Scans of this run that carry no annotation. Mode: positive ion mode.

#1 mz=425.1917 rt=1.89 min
Product m/z | 425.191 | 423.150 | 423.062 | 395.082 | 370.113 | 365.172 | 363.189 | 321.151 | 299.140 | 295.111 | 282.144 | 281.144 | 266.135 | 263.137 | 261.121 | 253.106 | 247.140 | 209.088 | 208.036 | 179.061 | 177.147 | 167.068 | 157.122 | 145.046 | 136.003 | 133.106 | 133.079 | 99.043
Intensity | 100 | 10 | 5 | 4 | 7 | 9 | 10 | 5 | 5 | 5 | 5 | 9 | 7 | 5 | 4 | 4 | 8 | 7 | 4 | 4 | 4 | 5 | 5 | 5 | 6 | 5 | 5 | 6

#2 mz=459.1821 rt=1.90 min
Product m/z | 459.181 | 457.239 | 457.164 | 457.094 | 413.176 | 398.140 | 392.219 | 367.092 | 312.120 | 262.766 | 255.060 | 248.991 | 236.189 | 232.087 | 225.092 | 221.162 | 193.047 | 177.112 | 174.987 | 171.026 | 163.062 | 161.096 | 151.108 | 150.060 | 133.085 | 133.048 | 127.037 | 99.043
Intensity | 100 | 12 | 74 | 12 | 31 | 9 | 10 | 9 | 9 | 8 | 9 | 9 | 10 | 15 | 8 | 11 | 14 | 11 | 10 | 9 | 11 | 11 | 9 | 10 | 12 | 9 | 11 | 10

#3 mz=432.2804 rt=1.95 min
Product m/z | 432.283 | 422.119 | 417.259 | 416.253 | 415.377 | 415.320 | 415.252 | 415.201 | 414.106 | 340.140 | 322.983 | 295.085 | 277.100 | 265.159 | 251.162 | 240.989 | 189.127 | 179.116 | 177.108 | 177.057 | 162.045 | 149.096 | 137.071 | 133.083 | 95.100 | 90.062 | 89.061 | 85.028
Intensity | 60 | 5 | 5 | 16 | 5 | 5 | 100 | 5 | 4 | 7 | 5 | 5 | 5 | 6 | 7 | 5 | 4 | 4 | 14 | 7 | 5 | 4 | 5 | 27 | 4 | 4 | 18 | 4

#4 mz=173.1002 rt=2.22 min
Product m/z | 173.098 | 165.092 | 158.099 | 156.106 | 155.154 | 155.104 | 145.067 | 144.100 | 119.023 | 109.109 | 95.083
Intensity | 100 | 14 | 13 | 7 | 9 | 9 | 11 | 11 | 11 | 10 | 10

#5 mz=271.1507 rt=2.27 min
Product m/z | 271.151 | 254.172 | 253.206 | 247.086 | 241.095 | 236.155 | 229.069 | 227.102 | 223.082 | 219.012 | 216.046 | 211.078 | 181.068 | 173.045 | 171.021 | 170.968 | 167.114 | 165.092 | 163.073 | 161.058 | 139.073 | 121.101 | 111.047 | 93.067
Intensity | 100 | 1 | 3 | 2 | 1 | 2 | 1 | 2 | 1 | 1 | 2 | 1 | 3 | 2 | 2 | 1 | 3 | 2 | 2 | 1 | 2 | 2 | 2 | 3

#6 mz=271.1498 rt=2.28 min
Product m/z | 271.151 | 269.132 | 261.097 | 251.065 | 247.088 | 243.043 | 234.221 | 229.082 | 227.995 | 212.004 | 211.017 | 203.082 | 194.989 | 191.009 | 184.031 | 181.062 | 179.131 | 176.980 | 175.037 | 173.116 | 142.075 | 135.877 | 121.098 | 116.990 | 97.029
Intensity | 100 | 1 | 3 | 2 | 6 | 1 | 2 | 2 | 1 | 1 | 1 | 1 | 2 | 1 | 1 | 1 | 1 | 1 | 1 | 1 | 1 | 1 | 2 | 2 | 1

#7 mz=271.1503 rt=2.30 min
Product m/z | 271.151 | 252.180 | 252.097 | 247.090 | 247.065 | 244.997 | 239.130 | 237.052 | 237.023 | 229.074 | 228.059 | 215.047 | 213.114 | 213.085 | 209.026 | 206.991 | 203.088 | 194.997 | 193.039 | 192.087 | 173.037 | 161.056 | 158.997 | 128.986 | 127.037 | 123.113 | 121.099 | 107.079
Intensity | 100 | 1 | 2 | 2 | 1 | 1 | 1 | 2 | 1 | 2 | 1 | 1 | 1 | 1 | 1 | 1 | 1 | 1 | 1 | 1 | 1 | 1 | 1 | 1 | 1 | 1 | 2 | 1

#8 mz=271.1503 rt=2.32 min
Product m/z | 271.151 | 265.046 | 261.103 | 255.191 | 253.024 | 252.089 | 250.062 | 247.860 | 247.081 | 246.038 | 245.038 | 243.961 | 219.016 | 216.135 | 212.062 | 206.083 | 192.117 | 191.028 | 185.116 | 167.100 | 147.049 | 133.029 | 122.106 | 119.083 | 96.088 | 95.083 | 93.073 | 85.030
Intensity | 100 | 1 | 2 | 1 | 1 | 2 | 1 | 1 | 3 | 1 | 1 | 1 | 1 | 1 | 1 | 1 | 1 | 1 | 1 | 1 | 2 | 1 | 1 | 2 | 1 | 1 | 1 | 1

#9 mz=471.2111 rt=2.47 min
Product m/z | 471.214 | 469.240 | 469.206 | 455.190 | 438.830 | 427.156 | 426.160 | 408.235 | 377.065 | 293.224 | 283.056 | 256.120 | 243.090 | 240.135 | 234.123 | 227.165 | 225.143 | 202.071 | 201.042 | 185.170 | 179.075 | 178.042 | 167.025 | 161.078 | 160.075 | 159.028 | 140.071 | 127.036
Intensity | 100 | 8 | 6 | 7 | 4 | 6 | 4 | 3 | 3 | 4 | 4 | 5 | 3 | 3 | 4 | 7 | 5 | 4 | 4 | 4 | 3 | 4 | 3 | 5 | 17 | 3 | 5 | 5

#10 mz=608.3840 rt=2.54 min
Product m/z | 608.388 | 605.237 | 593.367 | 592.359 | 591.361 | 588.231 | 476.913 | 463.131 | 427.113 | 353.071 | 343.079 | 304.053 | 303.121 | 303.080 | 303.056 | 302.081 | 301.069 | 287.174 | 286.046 | 233.110 | 219.028 | 207.065 | 177.109 | 148.041 | 134.089 | 133.087 | 89.058 | 87.046
Intensity | 73 | 31 | 12 | 43 | 97 | 10 | 11 | 17 | 11 | 13 | 23 | 19 | 11 | 31 | 26 | 12 | 100 | 12 | 18 | 12 | 10 | 18 | 13 | 10 | 11 | 35 | 29 | 13

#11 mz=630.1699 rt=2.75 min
Product m/z | 630.169 | 611.193 | 483.102 | 477.119 | 476.113 | 475.104 | 466.141 | 465.136 | 450.140 | 449.142 | 431.134 | 413.121 | 395.100 | 395.064 | 377.050 | 345.097 | 331.095 | 305.092 | 304.088 | 303.085 | 301.067 | 179.030 | 177.053 | 171.026 | 153.017 | 147.063 | 129.052 | 85.028
Intensity | 23 | 7 | 5 | 5 | 34 | 3 | 8 | 21 | 4 | 14 | 4 | 4 | 4 | 10 | 10 | 4 | 7 | 3 | 16 | 100 | 4 | 3 | 11 | 3 | 13 | 10 | 10 | 9

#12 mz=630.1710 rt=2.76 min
Product m/z | 630.173 | 611.200 | 503.081 | 483.113 | 476.115 | 466.141 | 465.138 | 450.148 | 449.140 | 431.128 | 396.056 | 395.062 | 377.053 | 359.047 | 345.093 | 331.096 | 304.089 | 303.137 | 303.084 | 281.064 | 263.053 | 195.028 | 177.053 | 171.031 | 153.017 | 147.064 | 129.054 | 85.028
Intensity | 20 | 4 | 4 | 8 | 36 | 4 | 22 | 6 | 19 | 4 | 3 | 8 | 14 | 6 | 6 | 10 | 19 | 4 | 100 | 6 | 4 | 3 | 19 | 4 | 15 | 7 | 13 | 7

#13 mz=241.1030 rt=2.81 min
Product m/z | 239.108 | 223.135 | 223.114 | 137.051
Intensity | 91 | 64 | 67 | 100

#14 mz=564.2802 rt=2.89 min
Product m/z | 562.316 | 561.335 | 521.181 | 467.206 | 397.110 | 371.110 | 351.140 | 317.063 | 313.078 | 311.144 | 299.122 | 289.149 | 259.113 | 235.167 | 221.078 | 215.106 | 203.094 | 178.059 | 177.055 | 164.119 | 163.110 | 146.033 | 145.026 | 137.104 | 127.034 | 121.030 | 117.075 | 99.006
Intensity | 16 | 17 | 12 | 12 | 14 | 11 | 11 | 17 | 19 | 15 | 12 | 13 | 12 | 12 | 18 | 13 | 13 | 17 | 100 | 12 | 17 | 11 | 18 | 15 | 20 | 13 | 13 | 11

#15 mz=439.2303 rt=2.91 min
Product m/z | 439.228 | 437.232 | 437.158 | 428.104 | 347.072 | 324.066 | 305.136 | 299.090 | 289.051 | 275.192 | 273.063 | 264.146 | 255.137 | 232.077 | 226.068 | 225.098 | 205.047 | 204.050 | 203.052 | 191.138 | 185.037 | 157.011 | 155.146 | 147.045 | 145.038 | 113.055 | 97.031 | 87.007
Intensity | 100 | 6 | 5 | 5 | 4 | 6 | 5 | 5 | 7 | 4 | 6 | 6 | 4 | 4 | 6 | 6 | 5 | 4 | 13 | 4 | 6 | 6 | 6 | 10 | 4 | 4 | 5 | 6

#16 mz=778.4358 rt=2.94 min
Product m/z | 778.435 | 776.351 | 764.299 | 761.419 | 750.434 | 736.027 | 733.411 | 693.984 | 653.375 | 592.351 | 520.270 | 480.235 | 455.171 | 418.159 | 335.201 | 334.184 | 244.106 | 237.137 | 224.947 | 215.104 | 212.142 | 207.066 | 194.125 | 192.112 | 187.945 | 177.054 | 159.080 | 130.061
Intensity | 100 | 3 | 3 | 3 | 4 | 3 | 3 | 8 | 3 | 3 | 3 | 3 | 3 | 3 | 3 | 7 | 4 | 4 | 3 | 3 | 3 | 4 | 3 | 4 | 3 | 5 | 4 | 3

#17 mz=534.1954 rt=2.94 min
Product m/z | 534.194 | 531.258 | 517.190 | 516.179 | 515.192 | 499.150 | 437.148 | 339.120 | 336.106 | 324.121 | 267.193 | 239.131 | 235.170 | 207.063 | 207.030 | 206.041 | 195.060 | 179.049 | 178.048 | 177.046 | 175.150 | 169.122 | 167.106 | 159.095 | 149.089 | 139.046 | 135.118 | 121.102
Intensity | 12 | 10 | 47 | 51 | 9 | 12 | 8 | 9 | 9 | 9 | 8 | 13 | 13 | 21 | 11 | 100 | 8 | 10 | 21 | 12 | 9 | 11 | 15 | 13 | 10 | 8 | 10 | 9

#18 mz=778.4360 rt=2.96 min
Product m/z | 778.435 | 776.339 | 761.401 | 751.437 | 750.415 | 733.408 | 690.390 | 594.323 | 577.289 | 565.321 | 480.235 | 455.161 | 428.225 | 357.193 | 353.146 | 351.214 | 347.082 | 341.151 | 339.205 | 325.119 | 306.236 | 244.106 | 237.136 | 212.132 | 177.052 | 171.113 | 167.119 | 141.102
Intensity | 100 | 2 | 4 | 2 | 2 | 3 | 2 | 3 | 3 | 3 | 2 | 2 | 2 | 2 | 1 | 2 | 2 | 2 | 1 | 2 | 1 | 1 | 3 | 2 | 2 | 2 | 1 | 2

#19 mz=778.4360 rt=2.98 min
Product m/z | 778.436 | 762.419 | 761.410 | 750.442 | 736.414 | 733.416 | 733.382 | 693.989 | 690.384 | 662.359 | 577.275 | 566.314 | 480.238 | 351.209 | 341.164 | 334.191 | 319.223 | 312.170 | 309.189 | 298.163 | 273.130 | 254.160 | 237.134 | 212.141 | 207.065 | 194.128 | 159.091 | 103.037
Intensity | 100 | 3 | 5 | 5 | 2 | 3 | 2 | 5 | 2 | 3 | 2 | 2 | 5 | 5 | 2 | 4 | 2 | 2 | 4 | 2 | 2 | 2 | 2 | 3 | 2 | 3 | 2 | 3

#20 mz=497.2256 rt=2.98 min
Product m/z | 497.223 | 495.182 | 452.159 | 434.166 | 415.186 | 409.108 | 353.194 | 331.052 | 330.176 | 262.133 | 253.185 | 245.113 | 243.202 | 242.104 | 208.120 | 207.061 | 191.106 | 191.041 | 165.126 | 161.079 | 160.076 | 149.130 | 149.096 | 147.065 | 131.048 | 121.087 | 119.081 | 115.084
Intensity | 100 | 5 | 4 | 3 | 4 | 4 | 3 | 5 | 3 | 4 | 5 | 3 | 3 | 4 | 3 | 5 | 3 | 3 | 4 | 4 | 13 | 5 | 5 | 4 | 4 | 3 | 3 | 3

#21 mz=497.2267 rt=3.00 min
Product m/z | 497.226 | 469.788 | 456.225 | 455.209 | 335.154 | 333.264 | 327.141 | 320.072 | 299.257 | 253.125 | 235.114 | 233.125 | 206.194 | 205.158 | 187.113 | 181.164 | 166.061 | 161.076 | 158.066 | 151.107 | 142.977 | 131.047 | 127.042 | 122.099 | 121.032 | 103.042 | 99.043 | 81.070
Intensity | 100 | 8 | 18 | 10 | 9 | 7 | 7 | 10 | 18 | 9 | 7 | 10 | 7 | 7 | 7 | 7 | 7 | 10 | 7 | 10 | 7 | 9 | 11 | 7 | 7 | 10 | 7 | 7

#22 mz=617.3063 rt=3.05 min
Product m/z | 617.309 | 615.266 | 612.553 | 572.252 | 544.254 | 521.334 | 501.171 | 441.140 | 429.195 | 399.150 | 355.256 | 355.149 | 347.090 | 320.113 | 317.061 | 227.092 | 225.074 | 215.107 | 205.133 | 195.061 | 187.120 | 177.116 | 177.046 | 163.074 | 160.072 | 159.116 | 146.058 | 85.026
Intensity | 100 | 4 | 4 | 4 | 4 | 4 | 3 | 4 | 4 | 4 | 4 | 3 | 3 | 3 | 5 | 3 | 4 | 6 | 5 | 3 | 5 | 3 | 4 | 3 | 8 | 3 | 5 | 3

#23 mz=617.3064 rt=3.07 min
Product m/z | 617.306 | 615.406 | 615.333 | 601.250 | 575.104 | 491.687 | 435.273 | 413.192 | 357.098 | 331.156 | 302.038 | 258.116 | 227.120 | 219.113 | 212.074 | 207.068 | 203.073 | 195.121 | 191.108 | 181.133 | 178.057 | 165.106 | 164.048 | 149.098 | 133.104 | 127.037 | 126.063 | 121.097
Intensity | 100 | 11 | 16 | 15 | 14 | 11 | 14 | 11 | 12 | 11 | 13 | 14 | 11 | 11 | 12 | 18 | 14 | 11 | 14 | 12 | 13 | 11 | 12 | 14 | 14 | 25 | 11 | 20

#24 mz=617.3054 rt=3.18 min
Product m/z | 617.309 | 615.208 | 614.264 | 569.277 | 557.282 | 523.203 | 514.693 | 338.131 | 337.232 | 325.210 | 305.109 | 294.119 | 264.141 | 251.125 | 249.051 | 239.147 | 236.151 | 213.164 | 202.084 | 188.070 | 177.051 | 170.106 | 160.075 | 159.113 | 152.079 | 149.098 | 139.072 | 105.068
Intensity | 100 | 5 | 6 | 6 | 6 | 6 | 6 | 7 | 6 | 6 | 5 | 5 | 6 | 6 | 7 | 6 | 5 | 7 | 5 | 6 | 11 | 7 | 14 | 5 | 5 | 7 | 6 | 6

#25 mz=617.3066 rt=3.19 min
Product m/z | 617.309 | 615.344 | 615.173 | 602.377 | 579.227 | 575.359 | 547.199 | 439.299 | 438.292 | 403.321 | 339.108 | 333.279 | 328.106 | 297.129 | 289.941 | 272.134 | 227.116 | 207.064 | 189.088 | 161.106 | 160.073 | 147.035 | 133.083 | 131.049 | 129.052 | 127.037 | 109.063 | 83.047
Intensity | 100 | 7 | 7 | 5 | 7 | 5 | 7 | 8 | 7 | 6 | 5 | 5 | 5 | 5 | 5 | 5 | 5 | 14 | 8 | 5 | 6 | 5 | 5 | 9 | 6 | 8 | 9 | 5

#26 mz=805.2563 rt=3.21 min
Product m/z | 511.229 | 498.141 | 497.146 | 477.129 | 331.105 | 330.105 | 329.100 | 321.072 | 317.067 | 311.092 | 301.064 | 297.072 | 285.121 | 284.097 | 283.094 | 277.090 | 271.141 | 270.087 | 259.104 | 256.062 | 253.084 | 245.057 | 225.094 | 207.063 | 153.012 | 147.064 | 146.109 | 139.048
Intensity | 5 | 5 | 14 | 7 | 7 | 17 | 100 | 5 | 5 | 7 | 7 | 7 | 7 | 7 | 29 | 4 | 4 | 35 | 6 | 5 | 19 | 5 | 6 | 10 | 6 | 5 | 5 | 5

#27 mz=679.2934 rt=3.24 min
Product m/z | 679.296 | 677.341 | 648.276 | 647.263 | 522.227 | 508.191 | 491.196 | 490.197 | 378.114 | 377.080 | 375.099 | 374.185 | 367.123 | 357.135 | 338.126 | 337.123 | 327.133 | 325.117 | 311.143 | 292.113 | 251.126 | 237.101 | 204.063 | 188.079 | 177.126 | 166.085 | 145.097 | 99.042
Intensity | 100 | 31 | 26 | 20 | 34 | 19 | 38 | 19 | 16 | 21 | 20 | 24 | 18 | 19 | 19 | 53 | 18 | 39 | 18 | 25 | 20 | 20 | 18 | 17 | 17 | 17 | 23 | 23

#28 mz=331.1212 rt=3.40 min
Product m/z | 331.122 | 329.186 | 323.031 | 319.104 | 311.065 | 303.092 | 302.048 | 300.123 | 299.114 | 292.066 | 281.110 | 250.096 | 249.084 | 239.110 | 195.055 | 191.027 | 189.009 | 187.077 | 177.010 | 175.076 | 156.034 | 151.108 | 149.059 | 149.010 | 147.115 | 145.108 | 93.069 | 85.029
Intensity | 100 | 6 | 4 | 4 | 7 | 4 | 4 | 5 | 8 | 4 | 4 | 41 | 4 | 4 | 5 | 5 | 4 | 5 | 8 | 6 | 10 | 5 | 9 | 9 | 4 | 6 | 5 | 4

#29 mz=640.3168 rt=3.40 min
Product m/z | 638.330 | 638.191 | 637.319 | 637.286 | 637.175 | 483.221 | 443.219 | 434.110 | 341.169 | 332.086 | 331.120 | 331.079 | 318.054 | 316.059 | 300.204 | 300.118 | 299.190 | 282.180 | 281.173 | 263.001 | 208.070 | 207.139 | 207.065 | 189.132 | 147.113 | 95.084 | 93.068 | 91.055
Intensity | 3 | 5 | 4 | 4 | 9 | 4 | 6 | 2 | 3 | 10 | 9 | 29 | 3 | 9 | 3 | 2 | 3 | 30 | 100 | 2 | 4 | 4 | 5 | 3 | 7 | 3 | 3 | 3

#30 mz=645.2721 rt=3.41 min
Product m/z | 645.271 | 643.264 | 642.286 | 617.281 | 526.227 | 484.228 | 483.211 | 385.275 | 377.285 | 353.095 | 332.126 | 309.074 | 304.111 | 303.134 | 285.129 | 283.128 | 282.180 | 281.172 | 267.121 | 261.084 | 247.052 | 243.114 | 230.063 | 184.090 | 179.106 | 162.073 | 151.114 | 127.035
Intensity | 100 | 3 | 3 | 2 | 4 | 3 | 8 | 2 | 2 | 4 | 4 | 2 | 2 | 3 | 3 | 3 | 3 | 5 | 2 | 2 | 2 | 5 | 3 | 3 | 2 | 2 | 3 | 3

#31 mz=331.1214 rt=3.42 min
Product m/z | 331.120 | 329.196 | 329.137 | 317.122 | 299.119 | 293.127 | 286.162 | 285.063 | 281.101 | 250.097 | 219.093 | 191.020 | 187.059 | 183.041 | 178.077 | 177.053 | 173.012 | 170.100 | 161.069 | 159.069 | 157.098 | 153.072 | 149.052 | 149.011 | 145.037 | 123.116 | 109.099 | 105.068
Intensity | 100 | 9 | 7 | 6 | 9 | 7 | 7 | 10 | 6 | 45 | 11 | 6 | 9 | 6 | 7 | 6 | 6 | 9 | 7 | 8 | 11 | 10 | 8 | 7 | 7 | 8 | 6 | 7

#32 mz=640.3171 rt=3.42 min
Product m/z | 638.191 | 637.298 | 637.178 | 599.318 | 558.734 | 483.218 | 439.288 | 423.076 | 399.174 | 332.079 | 331.079 | 331.030 | 317.058 | 317.012 | 316.056 | 297.219 | 283.180 | 282.178 | 281.174 | 269.171 | 207.065 | 177.060 | 176.044 | 163.059 | 145.052 | 131.084 | 121.100 | 86.069
Intensity | 8 | 8 | 11 | 8 | 5 | 7 | 5 | 5 | 5 | 7 | 47 | 6 | 18 | 5 | 6 | 4 | 5 | 7 | 100 | 5 | 6 | 5 | 5 | 8 | 5 | 8 | 7 | 6

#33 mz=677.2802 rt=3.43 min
Product m/z | 675.324 | 661.273 | 660.271 | 659.260 | 628.246 | 627.245 | 494.242 | 487.204 | 474.174 | 432.164 | 426.155 | 376.115 | 375.109 | 375.060 | 360.079 | 342.072 | 327.046 | 325.120 | 325.069 | 317.068 | 303.134 | 299.048 | 287.102 | 284.112 | 222.138 | 177.054 | 127.041 | 121.098
Intensity | 7 | 8 | 9 | 25 | 9 | 22 | 6 | 7 | 9 | 7 | 8 | 12 | 100 | 6 | 13 | 16 | 8 | 10 | 7 | 15 | 10 | 7 | 8 | 8 | 6 | 13 | 11 | 7

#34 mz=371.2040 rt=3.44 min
Product m/z | 371.203 | 361.089 | 354.171 | 353.067 | 351.085 | 330.140 | 329.022 | 326.127 | 325.150 | 290.068 | 278.153 | 273.092 | 271.103 | 267.093 | 260.078 | 239.109 | 219.013 | 207.072 | 207.035 | 205.192 | 195.064 | 177.056 | 177.009 | 173.119 | 167.074 | 161.087 | 157.043 | 128.041
Intensity | 100 | 17 | 6 | 6 | 8 | 7 | 7 | 6 | 10 | 9 | 7 | 10 | 8 | 11 | 6 | 6 | 6 | 10 | 6 | 7 | 7 | 6 | 6 | 6 | 10 | 8 | 6 | 6

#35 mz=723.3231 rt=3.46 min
Product m/z | 721.356 | 659.286 | 635.330 | 568.254 | 567.251 | 566.252 | 535.229 | 534.225 | 488.182 | 381.146 | 370.146 | 353.114 | 341.111 | 335.107 | 316.073 | 293.090 | 291.075 | 283.117 | 269.174 | 236.094 | 233.114 | 215.108 | 207.065 | 172.037 | 166.082 | 150.089 | 148.079 | 85.028
Intensity | 6 | 5 | 6 | 10 | 39 | 100 | 24 | 44 | 8 | 5 | 5 | 13 | 8 | 6 | 5 | 5 | 5 | 7 | 5 | 5 | 5 | 6 | 5 | 7 | 8 | 5 | 5 | 5

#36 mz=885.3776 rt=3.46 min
Product m/z | 885.381 | 870.535 | 868.341 | 701.298 | 456.186 | 445.194 | 385.174 | 330.144 | 312.131 | 286.152 | 285.126 | 276.094 | 261.119 | 260.105 | 242.118 | 215.137 | 207.060 | 193.056 | 189.066 | 185.087 | 182.078 | 157.100 | 153.089 | 147.059 | 146.057 | 136.074 | 103.074 | 89.059
Intensity | 100 | 3 | 3 | 4 | 3 | 3 | 6 | 9 | 3 | 7 | 3 | 6 | 10 | 5 | 3 | 3 | 3 | 3 | 3 | 3 | 3 | 7 | 3 | 3 | 5 | 2 | 2 | 3

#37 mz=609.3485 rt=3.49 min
Product m/z | 607.269 | 327.285 | 325.286 | 323.256 | 309.275 | 308.260 | 307.265 | 305.275 | 303.083 | 291.256 | 290.252 | 289.252 | 289.062 | 286.044 | 277.251 | 207.065 | 201.150 | 175.040 | 169.121 | 153.017 | 149.130 | 147.115 | 139.110 | 137.130 | 123.116 | 121.100 | 111.118 | 109.100
Intensity | 44 | 45 | 28 | 20 | 32 | 25 | 100 | 18 | 17 | 22 | 15 | 59 | 23 | 17 | 16 | 33 | 16 | 20 | 15 | 16 | 24 | 23 | 20 | 32 | 18 | 19 | 18 | 30

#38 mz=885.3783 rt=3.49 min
Product m/z | 885.377 | 883.336 | 882.364 | 881.377 | 870.522 | 859.194 | 824.301 | 585.254 | 501.185 | 395.170 | 387.145 | 371.021 | 360.143 | 339.091 | 301.972 | 264.076 | 249.087 | 215.102 | 207.070 | 177.056 | 141.073 | 137.098 | 121.100 | 117.090 | 115.065 | 103.075 | 89.056 | 79.056
Intensity | 100 | 25 | 26 | 23 | 24 | 26 | 38 | 23 | 24 | 26 | 31 | 23 | 29 | 24 | 28 | 26 | 32 | 38 | 32 | 29 | 29 | 24 | 26 | 25 | 24 | 29 | 24 | 23

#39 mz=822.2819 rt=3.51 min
Product m/z | 820.210 | 659.768 | 625.186 | 573.770 | 557.229 | 555.323 | 539.136 | 522.144 | 498.143 | 497.147 | 273.116 | 195.064 | 193.161 | 189.091 | 179.031 | 171.027 | 170.080 | 167.105 | 161.058 | 161.043 | 153.055 | 153.016 | 151.110 | 150.066 | 149.063 | 145.101 | 129.057 | 108.094
Intensity | 20 | 13 | 12 | 15 | 12 | 12 | 14 | 14 | 55 | 100 | 16 | 24 | 16 | 16 | 40 | 12 | 13 | 19 | 15 | 14 | 17 | 55 | 20 | 21 | 15 | 15 | 19 | 12

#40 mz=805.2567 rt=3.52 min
Product m/z | 803.335 | 626.178 | 625.217 | 605.179 | 589.171 | 563.161 | 539.160 | 509.137 | 499.155 | 498.144 | 497.145 | 479.119 | 395.200 | 312.096 | 311.088 | 267.164 | 259.068 | 219.027 | 195.065 | 195.032 | 179.072 | 179.031 | 177.053 | 153.054 | 153.018 | 149.087 | 149.059 | 147.063
Intensity | 8 | 11 | 8 | 9 | 7 | 9 | 12 | 7 | 8 | 10 | 100 | 11 | 6 | 6 | 11 | 7 | 8 | 12 | 36 | 7 | 8 | 26 | 11 | 42 | 46 | 7 | 40 | 12

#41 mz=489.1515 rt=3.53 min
Product m/z | 489.156 | 481.157 | 480.139 | 469.131 | 377.055 | 376.122 | 341.023 | 326.094 | 311.137 | 307.135 | 303.082 | 267.159 | 251.019 | 242.081 | 239.203 | 239.074 | 219.177 | 210.024 | 203.076 | 199.105 | 189.004 | 184.059 | 181.087 | 177.054 | 147.043 | 145.029 | 94.071 | 85.028
Intensity | 19 | 12 | 70 | 11 | 12 | 11 | 12 | 14 | 10 | 10 | 11 | 10 | 14 | 32 | 14 | 9 | 12 | 11 | 11 | 11 | 11 | 11 | 11 | 100 | 9 | 10 | 10 | 10

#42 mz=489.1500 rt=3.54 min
Product m/z | 489.157 | 480.652 | 480.150 | 460.794 | 391.249 | 377.055 | 355.969 | 326.086 | 325.035 | 313.141 | 304.124 | 295.093 | 285.086 | 253.150 | 245.115 | 244.100 | 242.080 | 219.018 | 188.079 | 179.040 | 177.053 | 177.025 | 146.031 | 145.047 | 145.027 | 125.975 | 119.051 | 109.098
Intensity | 48 | 19 | 57 | 14 | 13 | 18 | 16 | 14 | 15 | 17 | 13 | 14 | 14 | 22 | 17 | 14 | 23 | 19 | 15 | 14 | 100 | 13 | 12 | 14 | 17 | 14 | 28 | 22

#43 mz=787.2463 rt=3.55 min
Product m/z | 785.383 | 706.237 | 678.874 | 605.723 | 596.661 | 480.138 | 479.132 | 475.141 | 355.103 | 321.103 | 313.097 | 312.092 | 311.090 | 279.058 | 272.062 | 252.076 | 209.056 | 207.065 | 203.067 | 179.101 | 167.073 | 153.018 | 149.098 | 146.055 | 133.088 | 129.054 | 125.096 | 85.028
Intensity | 13 | 16 | 15 | 16 | 14 | 15 | 100 | 15 | 15 | 13 | 21 | 26 | 95 | 30 | 13 | 31 | 14 | 22 | 20 | 14 | 18 | 28 | 23 | 20 | 13 | 29 | 13 | 30

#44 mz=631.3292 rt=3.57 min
Product m/z | 631.330 | 629.319 | 629.222 | 589.357 | 588.336 | 587.343 | 585.328 | 545.320 | 543.326 | 384.279 | 383.270 | 381.252 | 381.217 | 366.273 | 365.265 | 363.251 | 363.223 | 357.134 | 345.298 | 331.115 | 297.113 | 290.047 | 289.052 | 252.163 | 245.065 | 200.108 | 131.052 | 124.116
Intensity | 100 | 72 | 10 | 7 | 9 | 11 | 7 | 5 | 6 | 12 | 6 | 7 | 5 | 5 | 12 | 9 | 5 | 5 | 5 | 5 | 5 | 5 | 24 | 5 | 14 | 7 | 5 | 5

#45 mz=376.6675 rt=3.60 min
Product m/z | 376.668 | 367.674 | 363.174 | 362.680 | 356.158 | 355.157 | 354.652 | 340.653 | 334.224 | 332.124 | 326.163 | 325.124 | 319.133 | 315.110 | 312.682 | 310.135 | 293.143 | 291.735 | 284.135 | 263.092 | 261.070 | 242.046 | 235.102 | 231.089 | 225.120 | 207.079 | 163.145 | 79.052
Intensity | 100 | 2 | 2 | 3 | 3 | 9 | 40 | 10 | 2 | 3 | 3 | 2 | 3 | 2 | 2 | 2 | 2 | 2 | 2 | 2 | 2 | 2 | 2 | 2 | 2 | 2 | 2 | 2

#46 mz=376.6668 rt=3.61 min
Product m/z | 376.668 | 362.676 | 357.146 | 355.658 | 355.155 | 354.652 | 353.664 | 350.185 | 341.167 | 340.662 | 321.667 | 311.136 | 292.134 | 290.062 | 283.121 | 278.126 | 273.124 | 266.114 | 259.052 | 236.085 | 226.149 | 221.124 | 202.109 | 180.002 | 149.059 | 137.085 | 107.027 | 83.050
Intensity | 100 | 3 | 3 | 6 | 6 | 40 | 4 | 4 | 5 | 6 | 3 | 4 | 6 | 4 | 4 | 5 | 6 | 3 | 4 | 4 | 3 | 4 | 6 | 4 | 4 | 5 | 4 | 4

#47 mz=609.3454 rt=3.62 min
Product m/z | 606.404 | 571.294 | 509.235 | 361.084 | 343.287 | 325.274 | 323.256 | 308.271 | 307.265 | 307.226 | 305.251 | 303.086 | 301.069 | 291.269 | 289.249 | 289.048 | 271.243 | 207.070 | 193.092 | 177.050 | 169.123 | 145.098 | 145.043 | 135.115 | 125.095 | 123.113 | 121.099 | 109.102
Intensity | 44 | 21 | 20 | 83 | 23 | 31 | 27 | 61 | 86 | 19 | 47 | 34 | 29 | 19 | 100 | 18 | 20 | 31 | 20 | 30 | 32 | 20 | 32 | 31 | 18 | 18 | 34 | 31

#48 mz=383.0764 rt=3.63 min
Product m/z | 381.219 | 381.163 | 368.263 | 367.267 | 363.124 | 339.073 | 337.135 | 335.155 | 308.013 | 285.065 | 281.069 | 269.072 | 261.152 | 259.083 | 233.181 | 233.039 | 219.020 | 197.006 | 179.061 | 175.129 | 174.962 | 170.044 | 117.124 | 117.091 | 115.065 | 106.034 | 105.032 | 85.029
Intensity | 3 | 3 | 8 | 37 | 4 | 4 | 4 | 4 | 4 | 4 | 7 | 3 | 4 | 4 | 10 | 7 | 4 | 4 | 4 | 16 | 4 | 3 | 5 | 20 | 5 | 10 | 100 | 5

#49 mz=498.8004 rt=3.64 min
Product m/z | 498.806 | 496.265 | 490.286 | 488.296 | 487.804 | 432.793 | 410.786 | 390.749 | 302.700 | 285.108 | 283.172 | 249.060 | 239.136 | 231.045 | 217.109 | 215.107 | 187.146 | 177.037 | 151.104 | 147.100 | 147.030 | 145.042 | 133.086 | 127.031 | 121.099 | 103.075 | 89.059 | 85.024
Intensity | 100 | 77 | 58 | 42 | 72 | 36 | 62 | 47 | 35 | 36 | 42 | 36 | 35 | 56 | 36 | 47 | 36 | 35 | 37 | 35 | 64 | 54 | 63 | 36 | 47 | 78 | 86 | 37

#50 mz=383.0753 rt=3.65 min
Product m/z | 375.164 | 374.151 | 367.269 | 365.254 | 345.190 | 335.153 | 331.125 | 323.150 | 251.184 | 245.156 | 244.127 | 241.193 | 241.172 | 237.105 | 234.168 | 233.171 | 198.094 | 193.146 | 180.094 | 175.131 | 172.100 | 147.066 | 118.094 | 117.090 | 106.033 | 105.033 | 101.102 | 99.079
Intensity | 5 | 6 | 100 | 7 | 5 | 5 | 6 | 5 | 11 | 5 | 5 | 6 | 9 | 5 | 6 | 13 | 6 | 9 | 6 | 31 | 6 | 6 | 6 | 47 | 12 | 57 | 8 | 6

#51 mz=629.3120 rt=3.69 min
Product m/z | 629.312 | 627.299 | 615.691 | 585.330 | 569.150 | 533.257 | 415.151 | 382.046 | 381.249 | 327.143 | 323.079 | 308.122 | 307.120 | 278.131 | 273.071 | 245.138 | 211.100 | 208.042 | 207.065 | 191.116 | 167.068 | 151.043 | 147.046 | 145.091 | 133.083 | 127.039 | 123.035 | 119.045
Intensity | 100 | 28 | 11 | 23 | 11 | 10 | 11 | 10 | 12 | 11 | 10 | 10 | 14 | 11 | 9 | 11 | 10 | 9 | 17 | 16 | 27 | 11 | 11 | 14 | 11 | 14 | 9 | 9

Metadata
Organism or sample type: Citrus sinensis
Mass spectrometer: maXis 4G
Material: leaf
Extract: ethanol (100%)
Project: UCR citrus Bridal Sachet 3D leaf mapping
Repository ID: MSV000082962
